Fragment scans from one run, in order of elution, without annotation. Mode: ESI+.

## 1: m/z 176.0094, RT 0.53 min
86.004 71
87.001 11
87.995 5
90.887 6
94.911 3
95.009 100
95.117 6
95.997 19
97.005 7
104.014 69
107.001 5
109.025 12
116.006 24
116.995 5
125.011 26
137.002 8
146.001 7

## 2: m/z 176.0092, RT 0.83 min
79.019 7
86.004 31
86.992 8
95.007 100
96.001 14
104.017 68
107.089 8
113.020 6
116.007 23
125.011 15
137.003 6
146.008 19
159.079 8

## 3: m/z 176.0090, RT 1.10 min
76.997 9
86.003 27
86.980 7
95.009 100
96.999 3
99.987 3
104.013 23
106.995 4
116.002 8
117.993 4
118.994 6
146.006 6

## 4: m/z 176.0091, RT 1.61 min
74.973 3
76.996 7
85.982 5
86.004 42
86.995 10
95.009 100
96.005 10
104.013 53
118.949 4
128.853 6
137.001 4
146.011 5

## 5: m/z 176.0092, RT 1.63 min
85.957 7
86.003 68
86.987 18
88.909 6
95.011 100
96.003 14
96.998 7
102.950 13
104.013 56
106.999 4
116.007 6
117.997 7
125.013 31
146.009 14

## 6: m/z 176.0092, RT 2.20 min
76.998 27
77.989 7
79.021 3
86.005 31
86.993 27
88.001 6
95.009 100
95.041 4
96.001 26
97.003 7
104.013 55
107.002 20
107.027 4
116.005 48
118.951 6
120.966 4
125.011 34
136.969 4
137.001 4
141.965 6
146.006 6
147.005 5

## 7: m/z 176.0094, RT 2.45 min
76.998 8
77.988 11
79.022 3
86.003 36
86.994 13
95.010 100
95.087 6
95.999 12
104.015 52
105.016 5
106.999 11
107.990 6
109.023 3
109.988 5
116.007 19
116.994 7
125.009 8
153.997 3

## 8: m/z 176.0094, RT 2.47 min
76.999 6
78.991 4
85.988 5
86.004 32
86.992 6
95.010 100
95.998 9
103.986 3
104.013 36
107.991 3
109.989 4
116.006 22
125.010 19
146.012 9

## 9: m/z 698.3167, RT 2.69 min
91.055 4
119.086 5
133.073 5
147.082 29
148.084 5
165.090 41
166.091 4
203.032 7
231.029 100
232.035 20
233.043 62
234.056 5
239.135 4
245.044 5
257.086 7
273.075 5
299.092 18
300.099 6
311.164 6
317.103 54
318.110 6
329.173 10
335.110 14
336.116 7
347.183 6
352.136 7
357.098 4
367.197 4

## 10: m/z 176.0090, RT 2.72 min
86.002 54
86.993 13
95.009 100
95.080 6
95.992 10
97.005 7
102.953 6
104.014 79
113.019 8
116.005 21
118.000 5
119.920 4
125.009 25
146.007 8

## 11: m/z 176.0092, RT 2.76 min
77.991 5
86.002 22
86.110 4
86.993 16
88.987 3
95.010 100
95.080 4
95.997 7
97.005 7
104.015 46
109.986 5
116.005 33
120.001 6
125.014 18
146.006 6

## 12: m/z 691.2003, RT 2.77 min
121.064 5
163.078 5
205.201 3
238.995 7
239.998 3
240.016 4
254.021 15
357.098 100
357.213 4
358.098 21
359.104 3
426.736 3
527.692 3
691.199 17

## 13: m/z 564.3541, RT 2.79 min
81.031 2
91.054 31
92.060 1
107.088 3
120.081 5
121.100 2
125.097 3
131.031 1
135.069 1
145.101 1
146.072 2
148.056 2
188.147 2
239.115 1
247.077 2
252.123 3
277.142 1
278.210 2
312.203 1
367.176 2
406.265 1
412.238 2
450.251 1
472.282 2
500.023 1
535.367 1
546.347 3
564.361 100

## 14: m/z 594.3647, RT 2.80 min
91.055 5
97.103 6
121.065 70
125.100 3
147.080 3
220.176 5
475.192 3
576.353 2
594.370 100

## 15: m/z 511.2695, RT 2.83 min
105.069 7
107.049 9
119.086 13
121.066 4
133.066 28
134.069 3
135.081 8
147.081 100
148.084 7
161.096 3
163.077 4
165.092 61
166.096 4
177.092 19
224.086 4
237.090 5
238.104 3
252.116 20
253.121 8
281.156 58
282.156 9
311.167 35
312.172 7

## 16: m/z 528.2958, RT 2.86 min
107.052 12
119.085 16
121.063 5
123.079 6
133.065 24
135.080 8
147.081 100
148.084 9
165.091 51
173.096 8
177.091 27
178.099 4
221.096 3
223.077 5
237.089 5
252.114 18
253.122 9
267.146 3
281.073 3
281.155 64
282.157 5
293.162 6
294.159 3
311.166 64
312.171 8
341.183 4

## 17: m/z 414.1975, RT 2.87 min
110.066 8
119.077 8
129.068 8
130.003 5
131.081 8
132.082 5
133.100 8
140.072 8
143.085 18
144.080 12
145.101 10
147.116 7
158.106 9
170.096 8
171.120 21
173.136 10
175.033 7
198.128 11
216.151 9
217.139 5
226.125 10
230.153 12
233.040 6
258.147 7
276.162 51
304.154 7
336.182 100
337.180 6

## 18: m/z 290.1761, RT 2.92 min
72.052 55
107.089 100
116.062 33
127.070 30
128.057 37
129.068 45
131.084 41
134.995 49
141.019 44
141.067 32
145.065 44
148.968 37
150.092 38
150.970 51
152.112 41
152.988 40
157.093 39
161.037 50
167.021 52
168.093 54
170.095 55
193.120 48
198.130 39
202.161 32
209.162 49
212.136 71
230.151 84
275.198 36

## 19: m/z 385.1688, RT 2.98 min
79.021 100
81.014 8
111.047 7
112.045 5
115.054 7
116.987 4
117.071 6
121.064 7
131.043 5
141.072 7
142.080 12
143.084 13
147.047 4
153.066 4
157.068 5
157.098 5
159.116 8
168.098 6
172.086 4
185.131 7
187.107 6
200.085 6
201.126 9
205.126 7
229.121 52
230.127 5
247.131 5
289.142 42

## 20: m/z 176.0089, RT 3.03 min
70.978 4
73.981 4
77.965 3
77.986 4
79.017 6
85.989 4
86.004 30
95.008 100
95.999 11
97.993 4
104.015 19
106.999 4
107.998 3
109.022 5
116.003 24
116.126 5
117.996 3
118.989 3
125.008 6
137.000 4
146.006 6

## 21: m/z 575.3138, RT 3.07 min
94.070 4
136.072 9
148.075 3
149.133 3
153.069 4
161.062 4
162.093 3
171.107 6
173.079 4
174.087 5
185.121 5
186.089 14
186.120 4
198.089 8
200.146 4
201.163 4
210.129 5
213.116 14
214.116 4
223.066 5
228.138 19
229.143 12
278.184 7
288.157 100
289.167 5
290.173 3
341.230 4
411.232 4

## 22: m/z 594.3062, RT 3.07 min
93.073 7
123.080 8
124.078 10
145.098 13
160.076 17
162.093 8
168.061 13
186.092 14
200.104 7
200.141 10
201.170 12
218.106 9
225.074 8
227.109 12
228.104 7
228.137 36
246.139 7
253.117 8
271.143 9
279.115 10
288.159 100
289.168 12
298.104 9
341.108 8
379.217 8
383.195 11
419.765 10
465.236 8

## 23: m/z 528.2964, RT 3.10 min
107.051 4
119.060 5
119.082 8
123.081 6
131.019 3
134.846 3
135.084 8
147.080 91
148.084 11
163.075 4
165.091 100
166.096 10
175.073 3
177.089 4
229.126 4
252.113 9
281.154 18
282.157 5
311.162 12

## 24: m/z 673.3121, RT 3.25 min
79.022 5
85.027 6
85.064 32
86.070 4
97.029 7
99.045 4
109.028 13
127.040 100
147.082 7
165.091 5
181.087 25
182.090 4
211.099 50
212.104 5
229.106 7
240.075 3
281.161 4
313.170 7
331.175 24
415.162 5
415.234 42

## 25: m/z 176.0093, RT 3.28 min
69.983 3
72.988 3
78.991 5
86.004 52
86.993 5
87.996 4
95.010 100
96.000 17
97.002 4
104.015 49
105.015 14
109.988 5
116.006 33
118.990 4
125.010 4
126.005 4
137.933 4
146.006 7
146.051 5

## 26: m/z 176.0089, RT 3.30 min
76.999 12
77.989 3
79.021 5
86.002 37
86.992 8
87.999 6
94.985 7
95.010 100
95.088 5
95.999 17
104.014 42
106.997 3
108.987 4
109.025 4
109.992 5
116.006 20
117.012 4
118.946 4
118.993 3
125.012 5
126.011 4
146.007 6

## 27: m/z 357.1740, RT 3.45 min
79.020 100
79.055 9
85.031 11
95.085 9
107.027 12
117.070 16
118.966 6
121.067 4
121.100 9
128.048 7
133.097 10
135.118 8
144.098 7
149.059 5
149.098 7
149.132 6
159.116 24
163.117 10
177.133 13
186.114 11
187.107 7
205.127 10
211.104 7
219.137 17
220.147 15
229.123 6
237.152 34
247.125 10

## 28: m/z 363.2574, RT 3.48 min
79.022 100
81.013 11
91.056 12
95.087 17
105.045 10
141.069 11
149.044 6
163.150 10
179.012 8
254.153 8
267.226 8
286.313 7

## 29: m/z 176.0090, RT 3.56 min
72.988 4
76.998 7
86.004 18
86.968 5
95.009 100
95.997 15
104.015 70
104.952 3
105.003 4
107.001 9
107.999 4
110.983 4
116.005 28
118.002 3

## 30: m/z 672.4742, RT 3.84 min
71.054 4
81.062 6
93.071 6
98.976 7
134.989 5
143.083 4
162.101 7
171.106 4
173.097 5
192.107 11
195.105 4
201.115 10
202.095 4
241.094 4
243.140 3
307.167 7
323.188 7
325.167 15
325.226 6
346.229 100
346.731 38
347.193 5
347.226 8
349.239 17
365.210 12
425.226 5
426.228 4
509.356 14

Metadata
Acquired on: Maxis II HD Bruker q-TOF
Run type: standard
Material: 3-methyl-3,4-dihydro-1H-isochromen-8-ol
Dataset: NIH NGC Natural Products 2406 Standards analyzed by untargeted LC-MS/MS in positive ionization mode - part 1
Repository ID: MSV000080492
